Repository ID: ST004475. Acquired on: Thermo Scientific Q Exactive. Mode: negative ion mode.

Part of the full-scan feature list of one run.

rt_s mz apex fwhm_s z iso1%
581 262.032 6.0e4 8 - -
582 97.000 3.3e5 5 - -
582 96.939 3.1e5 5 - -
582 156.998 8.5e4 2 - -
583 140.963 1.8e5 8 - -
583 78.936 1.3e5 13 - -
584 265.042 1.5e5 10 - -
584 312.172 2.8e4 83 - -
584 96.939 2.6e5 6 - -
584 259.022 8.7e4 9 1 21
585 141.071 1.8e5 11 - -
585 152.986 3.4e4 30 - -
586 254.959 5.5e4 36 - -
586 190.935 4.7e4 30 - -
586 378.887 3.2e4 31 - -
586 293.486 4.7e4 13 - -
587 97.000 3.0e5 8 - -
587 78.981 1.1e5 7 - -
587 603.965 7.6e4 10 - -
587 625.947 5.7e4 16 - -
587 723.924 2.7e4 9 - -
587 527.970 1.3e5 15 1 12
587 156.999 8.3e4 7 - -
587 326.188 2.9e4 92 - -
589 252.491 1.3e5 12 - -
590 263.475 7.8e4 13 - -
590 587.979 3.4e4 12 - -
591 273.002 2.4e5 8 1 7
591 402.011 5.8e4 9 - -
591 370.979 3.1e4 7 - -
592 78.936 9.4e4 6 - -
592 156.999 9.5e4 5 - -
593 140.963 1.9e5 6 - -
594 138.971 4.3e4 64 - -
595 78.981 8.4e4 4 - -
595 298.931 6.5e4 50 - -
595 83.049 4.3e4 26 - -
595 191.105 3.8e4 31 - -
596 141.071 1.8e5 5 - -
597 140.964 1.8e5 5 - -
599 156.999 7.8e4 4 - -
599 135.051 3.0e4 43 - -
600 83.001 3.5e4 9 - -
600 190.936 3.0e4 9 - -
600 136.863 2.9e4 6 - -
600 96.960 3.3e5 2 - -
601 156.998 8.3e4 3 - -
604 141.071 1.9e5 12 - -
604 156.998 7.7e4 2 - -
604 164.021 6.7e4 39 - -
605 96.960 3.4e5 15 - -
606 159.965 2.3e5 53 - -
606 378.013 4.8e4 21 - -
607 154.940 3.0e4 50 - -
607 140.963 1.9e5 12 - -
607 252.924 3.3e4 38 - -
609 97.001 1.1e5 5 - -
609 259.022 3.1e4 10 - -
609 83.050 2.8e4 12 - -
609 95.976 3.4e4 60 - -
610 140.963 1.9e5 4 - -
610 442.017 4.4e4 18 - -
610 167.973 3.4e4 20 - -
610 425.146 3.4e4 18 - -
610 136.863 3.3e4 11 - -
612 141.070 1.9e5 16 - -
612 324.083 6.4e4 23 - -
612 362.039 5.2e4 24 - -
612 399.994 4.3e4 21 - -
612 243.083 3.4e5 24 1 16
613 140.964 1.6e5 5 - -
613 96.939 1.2e5 9 - -
614 122.985 1.5e5 27 - -
614 156.998 8.8e4 5 - -
614 482.961 2.2e5 17 1 12
614 179.038 2.0e5 72 - -
614 402.995 8.4e4 17 - -
618 78.937 4.3e4 5 - -
618 83.001 3.7e4 5 - -
618 241.961 2.9e4 5 - -
620 156.998 8.4e4 7 - -
620 136.863 3.7e4 4 - -
623 140.963 1.9e5 7 - -
624 174.108 3.5e4 31 - -
626 140.963 1.9e5 20 - -
626 96.939 1.1e5 8 - -
626 652.171 3.1e4 8 - -
627 83.001 4.3e4 12 - -
627 78.936 4.1e4 20 - -
629 156.999 9.9e4 8 - -
631 134.866 6.6e4 48 - -
631 217.108 3.4e4 60 - -
631 179.038 2.0e5 22 - -
633 141.070 1.8e5 7 - -
633 671.056 3.2e4 9 - -
634 669.059 1.4e5 10 - -
634 334.026 1.2e5 10 2 31
634 633.127 8.4e4 12 1 26
634 668.068 6.7e4 10 - -
634 333.531 6.0e4 11 - -
634 83.049 3.7e4 19 - -
634 134.865 9.4e4 70 - -
635 333.029 3.0e5 10 - -
636 667.064 3.1e5 11 - -
636 140.963 1.2e5 9 - -
636 105.955 5.1e4 20 - -
636 670.063 3.5e4 12 - -
637 132.868 1.6e5 70 - -
637 136.863 5.0e4 28 - -
637 224.803 4.9e4 68 - -
637 306.067 4.3e4 13 - -
639 97.000 8.5e4 6 - -
639 306.040 3.6e4 16 - -
640 79.957 5.3e4 19 - -
641 481.977 2.9e4 19 - -
642 83.001 4.3e4 23 - -
643 156.999 9.7e4 11 - -
644 155.063 2.9e4 27 - -
646 141.071 1.9e5 10 - -
647 423.030 5.9e4 21 - -
649 156.999 8.4e4 8 - -
649 154.940 3.0e4 31 - -
649 154.941 2.8e4 6 - -
650 128.035 3.2e5 3 - -
650 117.056 2.8e5 3 - -
650 140.964 2.6e5 14 - -
650 130.051 2.6e5 3 - -
650 158.082 2.2e5 3 - -
650 144.067 2.1e5 3 - -
650 171.066 2.1e5 3 - -
650 124.052 2.0e5 3 - -
650 116.973 1.7e5 3 - -
650 112.041 1.6e5 3 - -
650 84.028 1.6e5 510 - -
650 157.051 1.4e5 5 - -
650 92.034 1.4e5 3 - -
650 72.993 8.9e4 3 - -
650 127.015 8.0e4 3 - -
650 145.087 7.9e4 3 - -
650 100.004 7.7e4 4 - -
650 96.939 6.9e4 13 - -
650 271.228 6.4e4 3 - -
650 102.020 6.0e4 4 - -
650 83.049 5.9e4 7 - -
650 94.972 5.6e4 3 - -
650 118.051 5.0e4 7 - -
650 173.118 5.0e4 3 - -
650 83.001 5.0e4 10 - -
650 169.051 4.6e4 7 - -
650 112.015 4.2e4 4 - -
650 112.999 4.2e4 3 - -
650 125.024 3.0e4 39 - -
650 154.087 2.9e4 7 - -
650 155.035 2.8e4 11 - -
651 120.987 3.1e4 30 - -
651 136.863 3.3e4 13 - -
655 141.071 1.9e5 13 - -
656 97.000 6.9e4 19 - -
656 83.049 4.3e4 9 - -
656 105.955 3.3e4 4 - -
656 121.072 2.8e4 40 - -
656 155.064 2.8e4 21 - -
657 140.963 1.3e5 4 - -
660 105.955 3.7e4 19 - -
661 141.071 1.8e5 4 - -
662 156.999 9.1e4 8 - -
662 140.963 1.6e5 3 - -
664 141.071 1.6e5 8 - -
664 140.963 1.8e5 3 - -
665 535.084 1.2e5 11 2 39
667 140.963 1.8e5 3 - -
667 154.940 3.0e4 26 - -
668 217.108 2.8e4 16 - -
669 156.999 8.7e4 4 - -
671 105.955 3.4e4 15 - -
672 140.964 1.8e5 13 - -
675 156.999 9.4e4 12 - -
676 265.057 4.1e4 31 - -
676 98.974 3.0e4 3 - -
677 136.863 2.8e4 6 - -
678 105.955 3.6e4 11 - -
680 227.101 1.3e5 38 1 11
681 141.071 1.8e5 10 - -
683 145.154 3.1e4 16 - -
684 97.000 5.3e4 28 - -
685 145.042 3.0e4 25 - -
687 146.966 3.3e5 136 - -
687 96.939 4.6e4 6 - -
687 217.108 3.0e4 18 - -
687 154.940 3.0e4 11 - -
687 98.974 3.0e4 11 - -
688 83.001 4.3e4 13 - -
689 136.863 2.8e4 5 - -
690 83.049 4.2e4 24 - -
690 155.064 3.0e4 16 - -
690 121.072 2.8e4 25 - -
691 96.939 4.8e4 11 - -
693 179.038 2.0e5 73 - -
693 97.000 4.2e4 8 - -
693 105.955 3.8e4 10 - -
695 136.863 3.0e4 4 - -
697 217.108 2.8e4 14 - -
698 136.863 3.6e4 10 - -
698 115.004 3.4e4 30 - -
698 98.974 2.7e4 4 - -
699 141.071 1.2e5 4 - -
699 97.001 2.8e4 5 - -
699 120.987 2.8e4 42 - -
699 105.955 2.8e4 6 - -
700 83.050 2.9e4 6 - -
701 140.963 1.7e5 10 - -
701 83.001 4.3e4 15 - -
702 180.924 4.9e4 174 - -
702 123.989 3.1e4 128 - -
704 97.000 4.0e4 24 - -
704 105.955 3.1e4 3 - -
706 96.939 3.5e4 8 - -
707 83.050 2.7e4 9 - -
707 140.964 1.7e5 5 - -
709 221.067 6.2e4 3 - -
709 105.955 3.0e4 10 - -
709 217.108 2.8e4 11 - -
709 136.863 3.2e4 7 - -
711 156.999 9.7e4 31 - -
712 140.963 1.8e5 4 - -
712 83.001 4.3e4 21 - -
712 96.939 4.0e4 20 - -
712 154.940 3.1e4 15 - -
714 140.964 1.6e5 3 - -
717 97.001 3.0e4 13 - -
719 136.863 3.4e4 8 - -
719 140.963 1.7e5 3 - -
721 179.038 2.0e5 9 - -
721 120.987 2.8e4 18 - -
722 156.999 9.3e4 15 - -
722 217.108 2.8e4 4 - -
724 105.955 3.6e4 11 - -
724 140.963 1.7e5 15 - -
724 96.939 3.3e4 9 - -
725 154.941 2.8e4 9 - -
728 83.050 3.6e4 13 - -
729 83.001 4.2e4 3 - -
729 217.108 2.7e4 8 - -
731 156.999 8.1e4 6 - -
731 155.063 3.0e4 49 - -
731 121.072 2.8e4 49 - -
735 156.999 8.3e4 5 - -
735 115.004 3.1e4 17 - -
735 96.939 3.1e4 7 - -
736 140.964 1.6e5 8 - -
737 141.071 1.8e5 12 - -
737 105.955 3.9e4 10 - -
739 140.963 1.6e5 3 - -
740 83.001 4.6e4 9 - -
741 156.999 8.7e4 4 - -
743 217.108 3.5e4 17 - -
745 156.998 8.6e4 4 - -
746 83.049 4.6e4 25 - -
747 141.071 2.0e5 7 - -
749 143.916 1.1e5 54 - -
749 156.998 8.5e4 4 - -
750 140.963 2.0e5 9 - -
750 83.001 4.5e4 39 - -
750 120.987 2.9e4 41 - -
752 140.964 1.9e5 2 - -
753 174.992 1.9e5 130 - -
754 105.955 4.2e4 9 - -
754 282.958 8.3e4 134 - -
754 83.049 4.5e4 12 - -
754 299.006 4.4e4 40 - -
754 305.023 2.9e4 40 - -
755 141.071 2.1e5 10 - -
755 136.863 2.9e4 7 - -
757 136.863 2.9e4 5 - -
757 156.999 1.0e5 11 - -
757 155.064 3.0e4 11 - -
758 105.955 4.0e4 6 - -
760 140.963 2.0e5 4 - -
763 181.009 7.3e4 130 - -
763 156.998 8.0e4 4 - -
763 105.955 4.1e4 7 - -
763 217.108 3.3e4 20 - -
764 204.971 6.9e4 91 - -
765 140.963 2.0e5 4 - -
765 246.981 6.8e4 98 - -
767 143.991 7.6e4 120 - -
767 136.863 4.3e4 10 - -
768 120.038 3.9e4 6 - -
770 132.982 3.7e4 48 - -
770 105.955 3.9e4 9 - -
771 191.056 6.7e4 26 - -
772 115.004 7.5e4 20 - -
772 140.963 1.7e5 11 - -
772 177.040 5.6e4 14 - -
772 142.996 3.1e4 121 - -
773 98.972 4.9e4 10 - -
773 103.004 3.1e5 16 - -
774 96.976 1.2e5 40 - -
775 203.056 5.5e4 17 - -
775 83.001 3.0e4 13 - -
775 162.893 2.8e4 7 - -
776 175.025 5.0e4 11 - -
776 158.082 5.0e4 4 - -
776 189.040 4.8e4 11 - -
776 172.098 3.6e4 2 - -
776 163.025 3.0e4 16 - -
776 255.197 2.9e4 15 - -
777 165.040 3.1e4 6 - -
777 240.871 3.3e4 11 - -
778 121.072 3.3e4 33 - -
778 141.071 1.5e5 9 - -
778 98.956 3.0e4 7 - -
778 129.077 2.9e4 7 - -
779 171.911 2.7e4 12 - -
780 114.934 6.2e4 9 - -
780 196.976 4.6e4 7 - -
780 158.939 3.1e5 10 - -
780 195.906 2.5e5 9 1 8
780 160.936 1.2e5 10 - -
780 159.939 6.1e4 10 - -
780 118.927 3.5e4 11 - -
780 154.941 3.1e4 8 - -
780 205.035 2.9e4 17 - -
781 236.953 8.6e4 12 - -
781 192.911 7.4e4 10 - -
781 196.895 6.6e4 11 - -
781 272.883 3.7e4 10 - -
781 196.902 3.2e4 10 - -
782 134.895 2.1e5 11 - -
782 111.009 1.9e5 26 1 7
782 99.926 1.9e5 52 - -
782 117.929 1.3e5 10 - -
782 115.921 7.3e4 9 - -
782 136.892 6.4e4 9 - -
782 174.934 3.3e4 9 - -
782 184.986 3.0e4 11 - -
782 179.038 2.2e5 56 - -
782 505.988 9.0e4 17 - -
783 156.999 1.2e5 24 - -
783 132.924 3.0e4 9 - -
784 140.963 1.5e5 7 - -
784 294.993 8.8e4 19 - -
784 96.939 7.4e4 7 - -
784 198.918 3.4e4 31 - -
784 78.936 2.8e4 22 - -
785 154.940 4.2e4 18 - -
785 165.041 3.5e4 128 - -
785 141.071 1.0e5 3 - -
786 216.928 1.1e5 40 - -
787 98.974 4.8e4 46 - -
788 176.936 6.0e4 26 - -
788 97.001 6.5e4 7 - -
789 194.946 1.4e5 24 - -
789 159.965 5.2e4 22 - -
790 97.000 7.3e4 9 - -
790 336.887 2.8e4 27 - -
791 96.939 6.5e4 14 - -
793 269.212 8.2e4 3 - -
793 155.064 3.7e4 12 - -
793 83.050 2.8e4 13 - -
798 141.071 1.3e5 5 - -
798 83.001 4.0e4 14 - -
798 154.941 3.5e4 14 - -
800 97.000 6.4e4 14 - -
800 130.061 1.7e5 6 - -
800 120.035 1.4e5 24 - -
800 184.098 7.8e4 39 - -
802 140.963 1.4e5 8 - -
802 96.939 5.8e4 7 - -
802 124.052 7.3e4 5 - -
802 158.082 5.4e4 3 - -
802 271.228 3.8e4 8 - -
802 172.098 3.0e4 4 - -
803 99.047 5.0e4 6 - -
803 121.072 2.9e4 12 - -
805 179.038 2.3e5 23 - -
806 171.139 1.1e5 170 - -
806 101.061 9.3e4 170 - -
807 140.964 1.4e5 6 - -
807 96.939 5.1e4 13 - -
808 141.071 1.5e5 6 - -
808 155.063 4.2e4 28 - -
810 97.000 4.9e4 20 - -
811 129.092 7.5e4 170 - -
811 154.941 3.8e4 12 - -
814 83.001 2.9e4 4 - -
815 102.056 7.4e4 10 - -
818 143.108 1.6e5 170 - -
821 141.072 5.7e4 6 - -
821 96.939 4.7e4 12 - -
821 154.940 4.1e4 17 - -
821 83.001 3.8e4 18 - -
822 179.038 2.3e5 26 - -
822 157.123 1.9e5 170 - -
822 140.963 1.5e5 13 - -
822 115.077 1.5e5 170 - -
829 115.004 3.3e4 36 - -
831 269.212 9.2e4 3 - -
831 120.987 3.2e4 17 - -
833 179.038 2.3e5 25 - -
